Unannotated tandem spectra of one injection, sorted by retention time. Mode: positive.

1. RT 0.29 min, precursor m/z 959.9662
strong (>30%): 957.9971 959.9695
medium (5-30%): 115.0160 221.9664 420.7890 438.0243 514.8751 628.1932 676.9615 681.6703 774.2266 800.7595 894.6055 922.0018

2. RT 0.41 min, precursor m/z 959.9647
strong (>30%): 959.9600
medium (5-30%): 424.9348 465.9304 537.7576 597.8683 689.7278 713.8661 713.9780 750.6760 815.3691 835.6046 922.0210 955.5644 957.9777

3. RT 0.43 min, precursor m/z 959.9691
strong (>30%): 959.9622
medium (5-30%): 118.9741 135.0033 366.8520 405.6870 448.4167 475.3287 498.6669 618.6657 618.9791 654.6765 808.0020 922.0079 956.9106

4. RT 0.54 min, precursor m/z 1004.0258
strong (>30%): 943.9960 944.9849
medium (5-30%): 378.9336 382.6828 414.7995 460.8250 537.9349 540.5173 680.6813 776.2625 777.6494 819.8895 922.0158 940.9973

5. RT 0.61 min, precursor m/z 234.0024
strong (>30%): 192.9791
medium (5-30%): 132.9603 133.0875 149.9399 150.9553 150.9731 155.9748 171.1422 173.9573 194.9656 207.0024 209.9857 210.9882 218.8949

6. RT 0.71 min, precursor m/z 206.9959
strong (>30%): 206.9950
medium (5-30%): 100.9933 116.9631 130.9822 132.9579 142.0848 146.9696 146.9969 160.9966 163.0142 164.9870 167.0108 176.9781 182.9723

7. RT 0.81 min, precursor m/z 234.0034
strong (>30%): 132.9571 142.9573 150.9716 192.9822
medium (5-30%): 98.9778 148.9653 170.9565 173.9976 174.9714 183.0133 189.0353 209.9800 210.9854 211.1303

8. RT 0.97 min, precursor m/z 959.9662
strong (>30%): 959.9703
medium (5-30%): 249.9322 609.5928 699.5949 701.7603 709.4871 736.6801 812.7488 828.9742 829.9771 888.9659 912.6494 957.8776 958.0063

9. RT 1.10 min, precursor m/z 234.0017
strong (>30%): 150.9681 192.9814
medium (5-30%): 115.0403 131.9335 132.9748 151.0063 158.9886 168.9402 174.9813 190.9788 191.9704 192.9384 209.9856 210.9895

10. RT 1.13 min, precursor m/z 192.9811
strong (>30%): 132.9615 150.9699 192.9793
medium (5-30%): 116.9658 118.9448 120.0850 142.9513 148.9936 158.9370 164.9834 168.9855 173.9853 174.9743 175.0153

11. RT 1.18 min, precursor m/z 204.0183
strong (>30%): 98.9769 176.9845 181.0267
medium (5-30%): 116.9843 134.9715 140.0032 158.0049 158.9781 163.0208 173.9849 177.0291 185.1147 193.9917 194.9945

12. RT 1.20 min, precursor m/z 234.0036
strong (>30%): 150.9719 192.9820
medium (5-30%): 89.0610 114.9450 128.9879 132.9568 158.0169 160.9915 162.9974 173.9838 174.9701 175.9836 204.9798 210.9845

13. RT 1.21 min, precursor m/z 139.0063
strong (>30%): 120.9983 139.0074
medium (5-30%): 84.9616 98.9765 111.9540 116.0012 116.9654 116.9861 134.9971

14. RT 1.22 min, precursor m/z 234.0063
strong (>30%): 150.9683 191.9728 192.9824
medium (5-30%): 132.9349 132.9596 151.9734 156.9649 163.0027 163.0492 174.9682 191.9970 209.9871 210.9694 210.9861

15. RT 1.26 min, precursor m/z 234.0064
strong (>30%): 132.9615 150.9668 174.9679 192.9812
medium (5-30%): 130.9954 143.9553 148.9784 156.9194 189.0065 190.9837 203.9981 209.9802 214.9864 227.9612

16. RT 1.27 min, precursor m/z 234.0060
strong (>30%): 132.9622 150.9693 174.9732 192.9787
medium (5-30%): 116.9747 131.9745 176.9911 189.0051 190.9859 191.0384 193.0325 208.9763 209.9837 210.9750

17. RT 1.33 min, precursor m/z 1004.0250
strong (>30%): 943.9818
medium (5-30%): 83.0237 175.9874 470.8972 578.8610 610.6387 657.9670 757.6207 854.9840 901.7596 906.6895 943.8691 944.9923 971.1063

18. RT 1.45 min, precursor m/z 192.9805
strong (>30%): 132.9577 150.9721 164.9839 192.9790
medium (5-30%): 133.9624 142.9551 149.9635 163.9721 166.9839 168.9794 171.9842 172.0465 174.9824 175.9768

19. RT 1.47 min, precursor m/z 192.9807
strong (>30%): 116.9649 132.9610 150.9698 174.9656 192.9817
medium (5-30%): 130.9416 149.0229 150.9435 153.9764 164.0337 164.9869 168.9771 173.9919 174.9890

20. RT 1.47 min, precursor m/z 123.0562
strong (>30%): 123.0561
medium (5-30%): 104.0003

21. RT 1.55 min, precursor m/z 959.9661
strong (>30%): 959.9676
medium (5-30%): 81.0711 129.0546 156.0597 347.8156 365.1527 366.1252 412.8307 671.0102 680.1505 692.4340 723.8170 867.3845 958.0128

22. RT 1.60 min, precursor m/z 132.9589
strong (>30%): 86.0974
medium (5-30%): 90.9028 90.9481 113.9632 132.9591

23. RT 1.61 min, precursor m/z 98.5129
strong (>30%): 87.0060 95.0131 96.0111

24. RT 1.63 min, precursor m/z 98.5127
strong (>30%): 87.0056 96.0105
medium (5-30%): 88.0256 89.0131 96.1192

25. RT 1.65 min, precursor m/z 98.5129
strong (>30%): 87.0052
medium (5-30%): 87.0467 96.0104

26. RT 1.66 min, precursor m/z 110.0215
strong (>30%): 87.0053 96.0113 99.0135
medium (5-30%): 78.0000 86.0091 90.9476 98.9766 105.0163

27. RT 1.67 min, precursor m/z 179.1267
strong (>30%): 91.0560 119.0485 179.1282
medium (5-30%): 103.0402 113.9851 118.8946 118.9681 120.9319 134.9600 146.9775 150.0125 155.9725 160.9448

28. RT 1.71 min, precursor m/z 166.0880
strong (>30%): 120.0822 166.0903
medium (5-30%): 77.0072 84.9652 90.9520 92.0556 118.0711 121.0887 124.0866 125.9869 134.0439 143.9987 147.0651 149.0835

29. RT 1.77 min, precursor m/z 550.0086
strong (>30%): 526.9925
medium (5-30%): 101.0723 115.9595 129.1012 133.9722 324.1670 414.9817 482.9629 526.0004 526.4954 527.4940 537.5128 538.4927 548.4610

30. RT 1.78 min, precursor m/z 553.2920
strong (>30%): 101.0726 115.9614 129.1027 133.9694 141.1049 155.0788 247.9331 382.6988 517.4951 526.9958 528.4970 543.4932
medium (5-30%): 528.0051 536.2421

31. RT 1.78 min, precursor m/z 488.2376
strong (>30%): 318.1331
medium (5-30%): 143.0786 143.1156 149.0630 168.9558 171.1171 178.9795 197.1675 257.1173 302.9778 383.0786 443.8156 479.1712 488.2375

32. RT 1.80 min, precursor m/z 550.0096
strong (>30%): 526.9934
medium (5-30%): 115.9603 157.0951 167.0254 168.9368 312.1749 335.1716 454.9406 492.2237 525.9869 526.5079 527.4883 536.9988 538.4975

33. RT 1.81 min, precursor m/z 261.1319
strong (>30%): 261.1314
medium (5-30%): 88.9679 116.9883 132.0937 140.0080 151.0099 159.0045 192.0225 194.0314 195.0150 219.0238 242.0768 243.0923 245.2302

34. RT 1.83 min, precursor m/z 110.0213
strong (>30%): 87.0051 96.0102
medium (5-30%): 76.9417 78.0001 86.0089 89.9921 96.0741 97.0100 98.0173 99.0127 99.9461 105.1383 106.0161 108.0195

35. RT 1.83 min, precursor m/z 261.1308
strong (>30%): 261.1312
medium (5-30%): 98.9755 116.9634 131.0892 159.0007 177.0031 178.9747 194.9485 195.0202 214.9822 218.0353 220.9719 225.0219 240.2879

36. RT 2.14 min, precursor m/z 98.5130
strong (>30%): 77.9993 86.0072 87.0042 96.0096
medium (5-30%): 81.9359 90.9484

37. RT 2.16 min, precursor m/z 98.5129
strong (>30%): 87.0056 96.0099
medium (5-30%): 77.0028 78.0036 90.0111 90.9444

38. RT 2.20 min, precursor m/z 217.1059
strong (>30%): 173.9897 217.1054
medium (5-30%): 113.9628 132.9605 133.9247 148.0472 150.9677 155.9685 174.9706 176.9567 182.0145 186.0857 192.9750 200.9419

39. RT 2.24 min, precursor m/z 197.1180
strong (>30%): 155.9743 173.9867 197.1196
medium (5-30%): 84.9650 107.0879 113.9658 119.0849 132.9597 142.9555 148.9866 155.9541 156.9801 159.0924 191.9963

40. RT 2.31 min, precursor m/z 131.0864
strong (>30%): 131.0857
medium (5-30%): 86.0981 87.0044 111.9694 113.9667 115.0575 118.0202

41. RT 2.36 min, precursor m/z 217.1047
strong (>30%): 217.1048
medium (5-30%): 80.9499 83.0836 84.0828 113.9647 133.9255 141.0859 142.9916 151.9437 154.0315 159.0767 195.0250 197.0041 210.9847

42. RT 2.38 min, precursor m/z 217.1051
strong (>30%): 173.9832 217.1044
medium (5-30%): 118.0792 135.1185 171.9822 173.0401 176.0996 176.1721 177.0095 190.0445 190.0883 192.9700 193.9791 207.0472

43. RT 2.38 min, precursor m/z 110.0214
strong (>30%): 87.0049 96.0104
medium (5-30%): 86.9086 90.9482 92.9458 99.0125 100.0149 105.0139 110.0235

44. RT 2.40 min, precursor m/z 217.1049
strong (>30%): 217.1031
medium (5-30%): 85.0293 93.0572 98.9744 112.0409 139.1145 150.9691 153.1335 155.9718 168.9770 174.9614 177.0166 192.9845 196.0485

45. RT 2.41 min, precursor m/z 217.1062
strong (>30%): 217.1057
medium (5-30%): 151.9368 151.9794 155.0736 155.9730 173.1107 173.9835 174.8978 174.9812 176.0214 181.1582 183.0285 194.9812 200.0318

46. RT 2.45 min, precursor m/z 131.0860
strong (>30%): 131.0872
medium (5-30%): 84.0833 91.0537 98.9772 129.0581
weak (<5%): 86.0981 113.9633 113.9952

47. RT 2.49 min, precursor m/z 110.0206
strong (>30%): 77.9987 87.0037 96.0095 99.0159
medium (5-30%): 86.0022 89.1184 98.0151 98.9439 99.9488 105.0156 105.1329 108.0240

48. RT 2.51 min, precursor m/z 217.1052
strong (>30%): 217.1067
medium (5-30%): 101.0458 116.9891 131.0530 131.9766 132.9590 133.9303 134.9550 152.9493 169.9531 174.9631 187.0791 194.9850 206.0180

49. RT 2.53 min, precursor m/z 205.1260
strong (>30%): 205.1282
medium (5-30%): 99.0645 122.9587 127.0922 145.1055 150.1142 163.0026 163.1169 181.0096 187.1163 190.0811 199.0784 203.1294
weak (<5%): 142.9488

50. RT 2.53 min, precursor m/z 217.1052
strong (>30%): 217.1048
medium (5-30%): 81.0724 126.1030 133.9766 135.0447 135.0809 141.0895 142.9552 147.0770 157.0107 182.9948 192.9909 196.0036 205.0725

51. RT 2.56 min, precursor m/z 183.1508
strong (>30%): 97.9693 141.9610 156.1383 159.9722 183.1501
medium (5-30%): 96.0820 127.0721 130.9426 131.9729 146.9757 149.0142 152.9999 161.0964 177.9818

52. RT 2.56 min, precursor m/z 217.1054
strong (>30%): 217.1061
medium (5-30%): 105.0405 146.0945 150.9675 151.9368 151.9756 155.0610 157.0131 158.0193 173.9890 181.1138 195.0273 197.1434 210.9783

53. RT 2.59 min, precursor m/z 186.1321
strong (>30%): 145.1045 159.1156 163.1153
medium (5-30%): 95.0924 131.0044 140.9968 157.0976 159.0095 163.0276 164.1173 164.9893 166.9903 181.1267 186.1303

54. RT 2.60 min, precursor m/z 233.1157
strong (>30%): 86.0046 125.0305 126.9667 132.9266 142.9548 159.1059 189.9274 190.0188 192.9417 210.9661 213.9554 216.1514
medium (5-30%): 87.0429

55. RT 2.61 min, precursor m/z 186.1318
strong (>30%): 163.1161 181.1300 186.1308
medium (5-30%): 79.0212 83.0833 93.0377 97.0476 97.9922 113.9672 118.9870 126.9692 145.1070 163.0201 165.1118

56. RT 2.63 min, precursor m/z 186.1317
strong (>30%): 163.1132 181.1255 186.1325
medium (5-30%): 84.9586 98.9756 131.9721 145.1075 153.0078 158.0173 161.9702 164.0252 164.9872 165.1196 166.9893

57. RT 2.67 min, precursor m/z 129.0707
strong (>30%): 129.0710
medium (5-30%): 119.0171

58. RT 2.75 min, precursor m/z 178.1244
strong (>30%): 178.1232
medium (5-30%): 91.0561 119.0519 128.0838 131.0831 132.0572 133.0634 138.0989 143.0850 150.9729 154.0833 155.9644 164.9328

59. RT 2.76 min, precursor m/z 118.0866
strong (>30%): 118.0880
medium (5-30%): 76.9333 94.9373 115.0552
weak (<5%): 101.9516

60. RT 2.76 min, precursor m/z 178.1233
strong (>30%): 91.0545 178.1251
medium (5-30%): 119.0457 119.0902 121.9683 131.0821 135.9714 137.9611 149.0090 155.9732 162.9912 164.9816 173.0201

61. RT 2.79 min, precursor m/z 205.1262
strong (>30%): 205.1285
medium (5-30%): 103.0214 121.0346 158.1039 163.1183 174.9655 175.9868 187.0915 187.1176 187.1504
weak (<5%): 127.1147 141.1310 145.0870 186.0376

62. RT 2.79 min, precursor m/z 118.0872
strong (>30%): 118.0882
medium (5-30%): 112.9538

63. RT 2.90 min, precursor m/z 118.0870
strong (>30%): 118.0878
medium (5-30%): 94.9464 97.0182 106.0299 111.0218 111.9541 114.0202 115.0554 116.0677

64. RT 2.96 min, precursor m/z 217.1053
strong (>30%): 217.1025
medium (5-30%): 133.9301 150.9752 151.9384 151.9796 173.9892 186.8716 191.9959 193.0103 195.0034 195.0376 197.9870 201.0472 212.9541

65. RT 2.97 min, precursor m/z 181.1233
strong (>30%): 181.1243
medium (5-30%): 98.9750 135.1180 145.0980 159.9722 163.1098
weak (<5%): 107.0875 119.0869 121.1005 132.9582 143.9763 158.0131 158.9784 163.0425

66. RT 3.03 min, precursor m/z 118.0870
strong (>30%): 118.0864
medium (5-30%): 97.0191

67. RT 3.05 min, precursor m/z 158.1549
strong (>30%): 158.1554
medium (5-30%): 97.9697 107.0143 110.9777 113.9665 114.9821 115.9639 130.0621 132.0563 142.0769 144.0921 153.0058

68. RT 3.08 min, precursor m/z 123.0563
strong (>30%): 123.0566
medium (5-30%): 96.0479 109.0123
weak (<5%): 99.9495 105.0710 113.9588

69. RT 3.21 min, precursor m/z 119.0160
strong (>30%): 76.9336 97.0189 119.0169

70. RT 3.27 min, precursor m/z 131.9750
strong (>30%): 86.0972 111.0264 113.9595 126.9258
medium (5-30%): 87.9924 108.9118 115.9663

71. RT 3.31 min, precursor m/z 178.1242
strong (>30%): 178.1232
medium (5-30%): 98.9719 118.9711 119.0501 120.0502 129.0674 138.9537 146.9979 149.0244 152.9670 153.9433 154.9684 155.0304

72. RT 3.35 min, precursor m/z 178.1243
strong (>30%): 178.1239
medium (5-30%): 116.9741 119.0504 120.0835 150.0138 153.9370 162.9530 171.0682
weak (<5%): 135.9032

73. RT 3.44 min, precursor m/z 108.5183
strong (>30%): 77.9990 87.0058 89.0121 95.0128
medium (5-30%): 96.0117

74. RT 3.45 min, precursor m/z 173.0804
strong (>30%): 173.0814
medium (5-30%): 91.9040 108.9597 112.0867 125.9619 127.9740 132.9348 132.9594 149.9396 150.9725 151.9374 151.9632 154.9651 155.9783

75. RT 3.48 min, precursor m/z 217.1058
strong (>30%): 217.1053
medium (5-30%): 119.9822 137.9243 140.9877 150.9766 151.0744 153.9368 157.8961 165.0348 175.8925 192.9814 193.0231 198.1128 208.1019

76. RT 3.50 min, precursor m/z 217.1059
strong (>30%): 217.1062
medium (5-30%): 107.0702 107.0918 132.9612 133.9317 135.9324 138.0969 142.0719 149.0147 174.9572 187.9679
weak (<5%): 112.0079 147.0354 151.9380

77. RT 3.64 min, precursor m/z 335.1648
strong (>30%): 125.0384 135.0000 162.9079 174.9294 184.8792 214.1743 232.0240 236.0198 239.0083 245.1082 270.9737 272.9086 292.6912 312.9938

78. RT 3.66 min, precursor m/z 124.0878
strong (>30%): 124.0908
medium (5-30%): 113.9646 115.9681

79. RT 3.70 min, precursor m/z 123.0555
strong (>30%): 123.0571
medium (5-30%): 113.9645
weak (<5%): 97.9893

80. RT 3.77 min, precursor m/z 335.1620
strong (>30%): 335.1626
medium (5-30%): 159.0833 160.0046 163.1474 227.1966 228.9982 233.0462 249.9038 256.0785 261.0247 270.0622 276.0100 289.0332 292.9188

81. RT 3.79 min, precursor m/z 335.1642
strong (>30%): 335.1645
medium (5-30%): 116.9722 119.0482 132.9640 187.9685 199.1704 205.8866 214.2015 241.0459 242.8796 262.9142 286.8641 306.8653 308.8781

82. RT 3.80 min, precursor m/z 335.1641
strong (>30%): 335.1619
medium (5-30%): 83.0230 129.0704 136.0644 171.0788 175.9076 176.9445 179.0107 186.9932 204.1072 237.9776 248.0879 261.1390 310.8541

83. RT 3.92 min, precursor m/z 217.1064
strong (>30%): 217.1057
medium (5-30%): 151.9431 171.9484 174.8640 174.9676 174.9932 176.9499 194.9157 196.8581 210.9874

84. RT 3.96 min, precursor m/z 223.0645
strong (>30%): 163.0381 171.0146 199.9961 200.9701 207.0322 209.0144 223.0621
medium (5-30%): 124.1265 155.9767 177.1025 196.9682 199.0114 203.0322 205.1934

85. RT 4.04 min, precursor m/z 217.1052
strong (>30%): 217.1030
medium (5-30%): 131.9721 133.9242 133.9746 134.9382 135.9314 136.0642 157.0157 174.9982 192.0092 192.9799 194.9655 210.9800 213.0033

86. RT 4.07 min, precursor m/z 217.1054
strong (>30%): 217.1053
medium (5-30%): 102.9746 111.9810 116.9897 151.9401 154.9354 172.0424 174.9768 175.9858 199.1302
weak (<5%): 201.1430

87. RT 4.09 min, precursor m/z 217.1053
strong (>30%): 217.1056
medium (5-30%): 151.9429 158.0092 174.9678
weak (<5%): 111.1160 116.9527 158.1588 169.1023 193.9653

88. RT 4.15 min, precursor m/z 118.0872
strong (>30%): 118.0878
medium (5-30%): 76.9342 94.9437 102.8991 103.9556

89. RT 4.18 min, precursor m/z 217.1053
strong (>30%): 217.1048
medium (5-30%): 128.9911 133.9271 135.9236 151.9422 159.0184 174.9561 176.9529 192.1712 192.9860 193.9848 201.0173 207.0829 210.9809

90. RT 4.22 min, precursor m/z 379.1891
strong (>30%): 379.1873
medium (5-30%): 123.1137 143.1277 226.9033 268.0927 313.2030 313.8869 315.8123 332.8215 342.4012 352.8640 356.9513 376.9849 377.2285

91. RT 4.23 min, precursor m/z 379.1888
strong (>30%): 379.1903
medium (5-30%): 131.9295 215.0179 218.0643 260.8676 290.8380 297.9002 302.0321 304.1055 321.2304 332.8873 341.3930 341.8358 359.0390

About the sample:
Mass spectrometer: maXis
Run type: blank
Data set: CalTech murine model autism study
Accession: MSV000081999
